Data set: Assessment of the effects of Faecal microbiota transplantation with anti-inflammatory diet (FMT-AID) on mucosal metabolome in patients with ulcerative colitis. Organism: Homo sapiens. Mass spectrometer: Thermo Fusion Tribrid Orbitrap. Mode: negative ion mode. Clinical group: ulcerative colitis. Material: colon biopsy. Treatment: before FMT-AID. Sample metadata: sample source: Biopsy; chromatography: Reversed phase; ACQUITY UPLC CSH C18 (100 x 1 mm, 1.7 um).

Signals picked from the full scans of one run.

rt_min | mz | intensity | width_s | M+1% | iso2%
12.69 | 180.8996 | 2.0e4 | 66 | - | -
12.69 | 213.9151 | 1.7e4 | 53 | - | -
12.69 | 281.8636 | 1.3e4 | 43 | - | -
12.69 | 112.9723 | 7.6e3 | 32 | - | -
12.72 | 167.8366 | 3.9e4 | 41 | - | -
12.72 | 160.8420 | 3.1e4 | 66 | - | -
12.72 | 193.9519 | 2.2e4 | 53 | - | -
12.72 | 153.8685 | 1.6e4 | 50 | - | -
12.72 | 325.5372 | 1.3e4 | 50 | - | -
12.72 | 89.0150 | 1.0e4 | 34 | - | -
12.72 | 137.8989 | 7.2e3 | 50 | - | -
12.72 | 227.1290 | 6.6e3 | 37 | - | -
12.75 | 257.8193 | 5.6e4 | 50 | - | -
12.75 | 217.8656 | 4.3e4 | 54 | - | -
12.75 | 90.9937 | 3.9e4 | 16 | - | -
12.75 | 136.8916 | 3.4e4 | 75 | - | -
12.75 | 146.9232 | 3.1e4 | 41 | - | -
12.75 | 134.8659 | 2.8e4 | 64 | - | -
12.75 | 125.8730 | 1.8e4 | 55 | - | -
12.75 | 324.5293 | 1.7e4 | 50 | - | -
12.75 | 209.8338 | 1.7e4 | 43 | - | -
12.75 | 171.8318 | 1.5e4 | 28 | - | -
12.75 | 127.8701 | 1.2e4 | 52 | - | -
12.75 | 261.9395 | 9.5e3 | 43 | - | -
12.75 | 439.0683 | 7.4e3 | 28 | - | -
12.75 | 272.9674 | 7.3e3 | 14 | - | -
12.78 | 265.8510 | 7.4e4 | 55 | - | -
12.78 | 255.8222 | 5.9e4 | 48 | - | -
12.78 | 91.0128 | 4.1e4 | 14 | - | -
12.78 | 165.8943 | 1.6e4 | 62 | - | -
12.78 | 221.8518 | 1.0e4 | 32 | - | -
12.78 | 231.8807 | 9.0e3 | 43 | - | -
12.78 | 90.9969 | 8.6e3 | 16 | - | -
12.78 | 668.0957 | 7.8e3 | 37 | - | -
12.78 | 281.8544 | 7.7e3 | 41 | - | -
12.78 | 168.0302 | 7.2e3 | 61 | - | -
12.81 | 207.8368 | 4.4e4 | 53 | - | -
12.81 | 121.9044 | 9.7e3 | 53 | - | -
12.81 | 219.8627 | 7.9e3 | 48 | - | -
12.84 | 215.8685 | 6.1e4 | 54 | - | -
12.84 | 164.8361 | 1.1e4 | 59 | - | -
12.84 | 195.8109 | 9.7e3 | 34 | - | -
12.84 | 112.0038 | 6.4e3 | 14 | - | -
12.87 | 162.8390 | 3.0e4 | 63 | - | -
12.87 | 269.8451 | 9.3e3 | 52 | - | -
12.87 | 338.8745 | 6.9e3 | 11 | - | -
12.90 | 90.9946 | 2.7e4 | 11 | - | -
12.90 | 476.5579 | 1.1e4 | 47 | - | -
12.90 | 361.8724 | 8.7e3 | 20 | - | -
12.93 | 627.1228 | 1.4e4 | 61 | - | -
12.93 | 197.8079 | 1.2e4 | 39 | - | -
12.93 | 174.8290 | 9.5e3 | 27 | - | -
12.93 | 305.0182 | 8.8e3 | 20 | - | -
12.96 | 100.0038 | 8.0e3 | 21 | - | -
12.96 | 194.9898 | 6.2e3 | 12 | - | -
12.99 | 170.8708 | 1.8e4 | 80 | - | -
12.99 | 89.0334 | 1.3e4 | 43 | - | -
12.99 | 223.8489 | 7.7e3 | 20 | - | -
13.02 | 91.0130 | 4.6e4 | 7 | - | -
13.02 | 146.9829 | 9.8e3 | 73 | - | -
13.02 | 174.9602 | 8.9e3 | 16 | - | -
13.05 | 489.5715 | 1.2e4 | 54 | - | -
13.05 | 118.0508 | 7.0e3 | 39 | - | -
13.05 | 132.9001 | 6.2e3 | 32 | - | -
13.08 | 171.8319 | 9.0e3 | 14 | - | -
13.08 | 153.0556 | 6.4e3 | 18 | - | -
13.08 | 168.9906 | 6.1e3 | 16 | - | -
13.08 | 176.9006 | 5.6e3 | 18 | - | -
13.11 | 90.9941 | 4.0e4 | 18 | - | -
13.11 | 194.0459 | 6.9e3 | 29 | - | -
13.11 | 133.0141 | 6.1e3 | 50 | - | -
13.11 | 174.9263 | 5.6e3 | 12 | - | -
13.14 | 185.8751 | 1.3e4 | 48 | - | -
13.17 | 155.8655 | 9.2e3 | 50 | - | -
13.17 | 127.0035 | 5.8e3 | 16 | - | -
13.20 | 393.8498 | 7.8e3 | 41 | - | -
13.20 | 132.0746 | 5.9e3 | 9 | - | -
13.20 | 244.8882 | 5.6e3 | 18 | - | -
13.23 | 112.9990 | 2.1e4 | 32 | - | -
13.23 | 183.0662 | 7.1e3 | 18 | - | -
13.23 | 297.8619 | 6.9e3 | 48 | - | -
13.23 | 375.8442 | 5.8e3 | 18 | - | -
13.29 | 105.0190 | 9.4e3 | 22 | - | -
13.32 | 89.0154 | 1.2e4 | 9 | - | -
13.32 | 116.9151 | 7.9e3 | 9 | - | -
13.38 | 325.5372 | 6.0e3 | 11 | - | -
13.41 | 146.9232 | 2.7e4 | 18 | - | -
13.41 | 91.0016 | 2.2e4 | 9 | - | -
13.41 | 174.9605 | 7.9e3 | 18 | - | -
13.41 | 205.0871 | 6.3e3 | 11 | - | -
13.41 | 283.9295 | 5.1e3 | 15 | - | -
13.44 | 169.0506 | 7.5e3 | 54 | - | -
13.44 | 422.9419 | 6.3e3 | 27 | - | -
13.47 | 259.9097 | 5.6e3 | 14 | - | -
13.50 | 89.0256 | 2.0e4 | 39 | - | -
13.50 | 96.9616 | 9.5e3 | 34 | - | -
13.50 | 333.8958 | 7.4e3 | 25 | - | -
13.53 | 112.9990 | 2.3e4 | 11 | - | -
13.53 | 289.9343 | 7.8e3 | 14 | - | -
13.56 | 154.9750 | 2.1e4 | 50 | - | -
